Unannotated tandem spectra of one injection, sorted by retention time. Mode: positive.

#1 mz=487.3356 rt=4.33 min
[
130.0492 , 15
148.0622 , 20
167.0861 , 4
172.1310 , 4
173.1338 , 4
207.1348 , 7
227.1082 , 4
227.1292 , 7
233.0823 , 6
236.1455 , 22
245.0910 , 4
245.1405 , 6
261.1072 , 11
265.2459 , 5
275.1983 , 7
291.1664 , 5
295.2455 , 4
369.1625 , 4
450.3177 , 5
468.2045 , 4
468.2930 , 6
468.3279 , 12
471.2309 , 7
484.3617 , 7
485.2426 , 6
485.3145 , 7
485.3641 , 7
487.3315 , 100
]

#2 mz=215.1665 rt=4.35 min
[
83.0803 , 21
97.0801 , 11
102.0534 , 13
106.0333 , 16
108.0367 , 26
109.0958 , 22
111.0773 , 17
124.1188 , 23
130.0426 , 100
131.0511 , 27
133.1025 , 28
136.0848 , 15
137.1291 , 13
148.0526 , 19
155.1399 , 40
161.1245 , 17
169.2095 , 25
174.0670 , 13
175.0723 , 19
177.1745 , 22
181.0197 , 16
190.0879 , 30
191.1675 , 13
196.0831 , 26
196.1446 , 28
197.0788 , 38
197.1492 , 21
212.1293 , 14
]

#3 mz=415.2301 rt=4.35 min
[
97.0997 , 15
123.0831 , 15
125.0961 , 23
126.0560 , 15
127.0614 , 15
148.0542 , 15
157.1056 , 15
171.0927 , 19
175.1094 , 30
195.1402 , 14
199.1367 , 15
209.1081 , 17
227.1190 , 38
230.2069 , 34
235.1379 , 21
237.1418 , 25
249.0838 , 14
295.1549 , 22
295.2338 , 41
302.2380 , 16
345.1161 , 16
395.2437 , 25
398.3143 , 21
399.1841 , 30
399.2278 , 18
413.2475 , 23
413.3139 , 28
415.2284 , 100
]

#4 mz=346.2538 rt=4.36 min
[
97.0990 , 36
105.0295 , 52
111.0829 , 27
121.0779 , 28
126.0787 , 27
137.0549 , 33
137.0686 , 37
137.1064 , 29
163.0752 , 100
164.0796 , 62
167.1129 , 40
173.1298 , 48
184.1704 , 95
185.1773 , 30
193.1179 , 50
194.0972 , 31
199.1301 , 29
201.0597 , 31
211.0499 , 27
211.1382 , 34
291.1987 , 37
293.2112 , 76
295.2262 , 35
305.1662 , 28
309.2039 , 59
327.1991 , 32
329.2007 , 27
344.2726 , 45
]

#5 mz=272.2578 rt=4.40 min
[
101.0613 , 10
105.0559 , 11
113.0937 , 12
121.0627 , 16
125.1351 , 7
139.0690 , 6
143.0997 , 8
159.1160 , 12
169.1272 , 9
179.0863 , 8
189.1439 , 5
194.1530 , 6
205.1894 , 11
211.0949 , 7
225.0867 , 5
226.1096 , 6
231.0532 , 6
235.1276 , 7
235.1533 , 5
235.1890 , 24
239.1482 , 10
253.1239 , 8
253.1810 , 6
253.2137 , 6
254.2019 , 9
255.1290 , 9
255.1751 , 11
272.2541 , 100
]

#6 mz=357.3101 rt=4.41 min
[
99.0830 , 25
121.1041 , 20
125.0909 , 35
135.0595 , 15
149.0630 , 18
163.0797 , 36
172.1575 , 13
173.1239 , 19
179.0764 , 15
189.1094 , 83
190.1068 , 14
202.1375 , 13
215.0621 , 15
227.1299 , 16
251.0816 , 14
255.1810 , 15
284.0787 , 17
319.2204 , 17
321.2009 , 14
328.2628 , 13
337.1638 , 17
339.1753 , 35
340.2229 , 13
340.2809 , 22
355.1760 , 15
355.2468 , 50
355.2765 , 23
357.3077 , 100
]

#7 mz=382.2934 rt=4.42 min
[
168.1358 , 7
236.1647 , 3
254.1107 , 2
254.1740 , 50
255.1720 , 9
267.1226 , 4
346.2183 , 2
380.2494 , 4
382.2921 , 100
]

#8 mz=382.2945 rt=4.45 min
[
105.0323 , 4
168.1366 , 6
177.1306 , 6
187.0788 , 4
195.0961 , 9
209.0913 , 4
230.1548 , 5
238.0756 , 4
240.1494 , 4
240.1993 , 4
243.1242 , 5
245.0666 , 6
247.0926 , 6
254.1665 , 34
255.1737 , 10
265.1455 , 4
275.1188 , 4
286.1635 , 5
305.2075 , 4
331.2006 , 5
333.2558 , 4
345.1612 , 5
363.1701 , 5
363.2185 , 5
365.1927 , 4
380.1635 , 6
380.2133 , 13
382.2942 , 100
]

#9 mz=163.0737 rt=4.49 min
[
100.9743 , 11
104.9953 , 9
105.0349 , 61
106.0364 , 17
163.0724 , 100
]

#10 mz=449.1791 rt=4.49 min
[
105.0721 , 2
125.0884 , 2
132.0943 , 2
181.1171 , 2
191.1114 , 2
205.1217 , 2
227.1257 , 3
233.0789 , 4
241.1432 , 3
245.1417 , 3
257.1059 , 2
259.1509 , 5
276.1981 , 3
280.1888 , 2
333.0964 , 9
345.2238 , 2
355.2631 , 2
373.2738 , 3
410.1745 , 3
411.2348 , 2
429.2487 , 4
430.2682 , 2
432.2682 , 3
434.2531 , 2
447.1868 , 2
447.2370 , 8
447.2675 , 6
449.1784 , 100
]

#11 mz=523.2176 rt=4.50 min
[
102.0501 , 9
105.0293 , 10
126.0935 , 10
149.0985 , 10
167.0694 , 10
183.1196 , 11
191.1009 , 12
201.1121 , 11
262.1084 , 11
286.2711 , 11
303.1502 , 10
337.1054 , 21
345.2422 , 10
365.1194 , 11
390.1847 , 10
403.1624 , 10
450.1648 , 13
463.1619 , 10
463.1974 , 18
467.1626 , 11
505.3334 , 10
520.2598 , 13
520.3073 , 18
521.1587 , 11
521.1948 , 17
521.2714 , 28
521.3038 , 21
523.2184 , 100
]

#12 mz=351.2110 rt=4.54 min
[
88.0215 , 3
99.0816 , 5
106.0423 , 3
109.0985 , 3
127.0741 , 4
157.0591 , 3
157.0796 , 4
162.1007 , 5
168.1326 , 3
205.1019 , 3
207.1784 , 3
208.0865 , 4
214.0260 , 4
220.1649 , 4
221.1166 , 3
229.1352 , 4
245.1643 , 4
315.2598 , 5
315.2823 , 7
316.2902 , 3
331.1799 , 4
333.2188 , 4
333.2788 , 15
334.2687 , 4
335.3040 , 3
349.1978 , 38
349.2450 , 4
351.2094 , 100
]

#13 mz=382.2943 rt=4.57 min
[
97.0653 , 2
196.1692 , 30
197.1742 , 7
198.1450 , 1
223.1467 , 1
226.1426 , 18
227.1145 , 1
227.1484 , 2
295.2054 , 1
335.2172 , 2
364.2115 , 1
365.1985 , 1
380.2511 , 1
382.2924 , 100
]

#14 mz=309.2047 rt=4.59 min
[
109.1059 , 21
110.0638 , 24
125.1002 , 24
131.0883 , 41
149.0344 , 20
156.1187 , 29
157.0999 , 19
171.1173 , 23
185.1018 , 18
189.0988 , 36
189.1275 , 20
193.1013 , 17
217.0708 , 19
221.1467 , 26
223.2159 , 17
247.2016 , 30
263.1516 , 18
263.2044 , 37
273.1770 , 48
290.1869 , 20
291.1944 , 100
291.2718 , 23
292.1730 , 28
292.2755 , 20
293.2094 , 58
307.1625 , 36
307.1918 , 35
307.2357 , 26
]

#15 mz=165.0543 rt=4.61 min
[
83.0868 , 16
106.0370 , 14
121.0195 , 22
124.0841 , 11
165.0523 , 100
]

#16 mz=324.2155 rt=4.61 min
[
96.0439 , 6
99.0797 , 6
125.0935 , 8
135.1199 , 7
151.0741 , 5
154.1062 , 12
154.1281 , 10
155.1088 , 6
161.1343 , 7
167.0865 , 5
179.1137 , 9
180.1021 , 7
180.1349 , 5
189.1032 , 6
194.1086 , 5
208.1302 , 45
226.1412 , 20
243.1836 , 7
274.1873 , 6
278.1679 , 6
289.1836 , 10
290.1912 , 6
305.2589 , 6
306.1545 , 11
306.1972 , 35
307.1916 , 18
308.2264 , 6
324.2151 , 100
]

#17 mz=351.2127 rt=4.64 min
[
83.0512 , 5
91.0514 , 5
95.0829 , 7
113.0933 , 6
133.0916 , 6
189.1195 , 7
195.1372 , 5
201.0680 , 5
205.0928 , 6
211.0911 , 5
239.1140 , 5
259.2055 , 6
299.2015 , 6
311.1535 , 6
315.2787 , 11
316.2759 , 6
317.1965 , 12
332.2776 , 6
333.1881 , 10
333.2493 , 9
334.1954 , 7
334.2729 , 8
335.1995 , 5
335.2194 , 9
349.1442 , 9
349.1951 , 78
349.2850 , 6
351.2114 , 100
]

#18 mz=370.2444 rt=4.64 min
[
93.0715 , 29
97.0689 , 22
107.0856 , 16
127.0609 , 17
130.1153 , 18
134.0732 , 17
171.1297 , 16
173.1058 , 15
175.1238 , 16
181.1340 , 16
184.1286 , 18
194.0914 , 17
195.0972 , 27
201.1293 , 17
277.2133 , 21
279.2286 , 31
351.1664 , 27
351.2151 , 63
352.2127 , 26
353.2081 , 20
353.2312 , 18
353.2814 , 19
355.2647 , 23
368.1225 , 24
368.1775 , 25
368.2197 , 88
368.2442 , 100
370.2498 , 46
]

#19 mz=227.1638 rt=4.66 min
[
81.0643 , 39
83.0842 , 38
95.0822 , 42
105.0419 , 29
113.0273 , 26
125.0885 , 11
135.1143 , 100
137.1106 , 22
149.0681 , 33
149.1299 , 44
160.9923 , 46
161.1350 , 31
169.0722 , 49
173.0898 , 49
177.1225 , 41
181.1257 , 21
191.1047 , 49
191.1344 , 34
195.0639 , 28
195.1360 , 67
201.1068 , 34
209.0914 , 15
209.1315 , 49
209.1510 , 98
210.1331 , 24
210.1866 , 38
214.1408 , 27
224.9413 , 19
]

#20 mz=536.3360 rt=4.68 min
[
104.1015 , 4
184.0704 , 15
300.2292 , 7
300.2885 , 100
301.2939 , 12
518.3240 , 18
536.3280 , 9
]

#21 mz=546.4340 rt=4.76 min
[
300.2883 , 100
301.2922 , 18
337.0974 , 16
]

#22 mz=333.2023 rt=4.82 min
[
105.0365 , 2
106.0792 , 1
117.0664 , 1
149.0361 , 1
149.0687 , 2
153.0263 , 2
155.1414 , 1
163.0801 , 2
201.1580 , 1
229.1460 , 1
247.2332 , 1
254.9665 , 1
255.1138 , 1
278.1971 , 1
279.2357 , 9
282.9731 , 1
295.1657 , 1
295.2242 , 1
297.2263 , 2
313.2083 , 1
314.2575 , 1
315.2021 , 1
316.2000 , 3
317.2981 , 4
331.1762 , 2
331.2124 , 2
331.2514 , 1
333.2007 , 100
]

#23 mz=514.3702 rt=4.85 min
[
236.1461 , 72
237.1545 , 10
238.1522 , 4
269.1331 , 8
279.2300 , 7
297.2463 , 8
478.3504 , 10
496.3615 , 100
497.2829 , 6
497.3654 , 29
498.3715 , 5
514.3641 , 11
]

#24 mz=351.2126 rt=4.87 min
[
76.0395 , 2
107.0828 , 2
143.0638 , 2
149.0896 , 3
156.0977 , 3
162.1359 , 4
163.1098 , 4
181.0839 , 2
187.0639 , 3
205.1224 , 2
210.1211 , 3
217.1592 , 3
218.1133 , 3
238.1343 , 3
248.1610 , 3
287.1711 , 3
290.2141 , 3
299.2008 , 2
315.2718 , 3
331.2644 , 4
332.2825 , 2
334.2159 , 2
335.2223 , 5
349.1426 , 4
349.2001 , 19
349.2561 , 4
349.2828 , 7
351.2140 , 100
]

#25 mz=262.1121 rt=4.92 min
[
93.0719 , 10
95.0871 , 9
96.9637 , 13
107.0405 , 12
109.0997 , 11
137.1003 , 11
163.0982 , 7
163.1449 , 8
165.1251 , 10
173.1205 , 8
173.8478 , 6
177.1259 , 7
187.1301 , 6
205.0355 , 7
225.1877 , 9
227.0928 , 13
233.2230 , 9
243.2039 , 7
244.2211 , 8
245.1556 , 13
262.1104 , 100
]

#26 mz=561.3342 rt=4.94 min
[
107.0859 , 24
125.0947 , 29
157.0857 , 18
171.1025 , 32
189.1127 , 42
213.1109 , 39
227.1260 , 71
233.0754 , 30
245.1349 , 41
261.1129 , 22
337.1060 , 21
355.2045 , 48
369.2247 , 23
373.2144 , 72
374.2039 , 21
387.2306 , 41
388.2509 , 22
401.2069 , 37
402.2324 , 20
415.2314 , 31
525.2190 , 19
525.3015 , 31
543.1989 , 33
543.3152 , 100
544.3146 , 38
558.3213 , 29
558.3978 , 21
559.3264 , 47
]

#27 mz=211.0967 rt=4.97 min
[
83.0842 , 10
95.0790 , 18
105.0350 , 86
107.0947 , 12
109.0990 , 14
127.0802 , 12
137.0712 , 10
137.1017 , 13
149.0599 , 100
150.0695 , 12
151.1188 , 6
165.1314 , 10
193.1248 , 31
]

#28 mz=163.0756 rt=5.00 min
[
92.0551 , 10
105.0341 , 43
105.0518 , 8
106.0417 , 11
163.0730 , 100
]

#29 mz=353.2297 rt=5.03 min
[
83.0878 , 16
109.0595 , 13
145.1009 , 14
157.1008 , 12
169.0892 , 11
171.0872 , 12
179.1123 , 18
198.1518 , 13
234.1215 , 12
235.1998 , 13
248.0792 , 13
265.1360 , 18
266.1528 , 16
279.1510 , 20
288.2105 , 12
291.1586 , 15
293.2206 , 18
295.2390 , 13
333.2029 , 27
333.3289 , 14
334.2921 , 22
335.2239 , 24
337.1980 , 11
337.2526 , 13
351.2126 , 81
351.2640 , 11
351.3418 , 12
353.2293 , 100
]

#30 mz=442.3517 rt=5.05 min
[
102.0550 , 34
121.1010 , 34
130.0495 , 28
155.1080 , 26
210.1916 , 26
229.1499 , 26
242.1277 , 27
245.1488 , 37
245.2287 , 26
257.1699 , 26
271.1422 , 28
271.1863 , 27
275.1963 , 32
277.2216 , 37
279.2216 , 43
282.2441 , 30
293.1874 , 51
302.1761 , 26
321.2028 , 43
380.2806 , 34
381.2243 , 38
422.3233 , 28
424.2815 , 53
424.3259 , 28
425.3001 , 36
436.2073 , 27
440.3065 , 100
440.3520 , 60
]

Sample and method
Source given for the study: environmental samples
Mass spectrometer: maXis
Treatment: cadaver decomposition
Material: soil swab near human cadaver
Setting: temperate forest facility
Method: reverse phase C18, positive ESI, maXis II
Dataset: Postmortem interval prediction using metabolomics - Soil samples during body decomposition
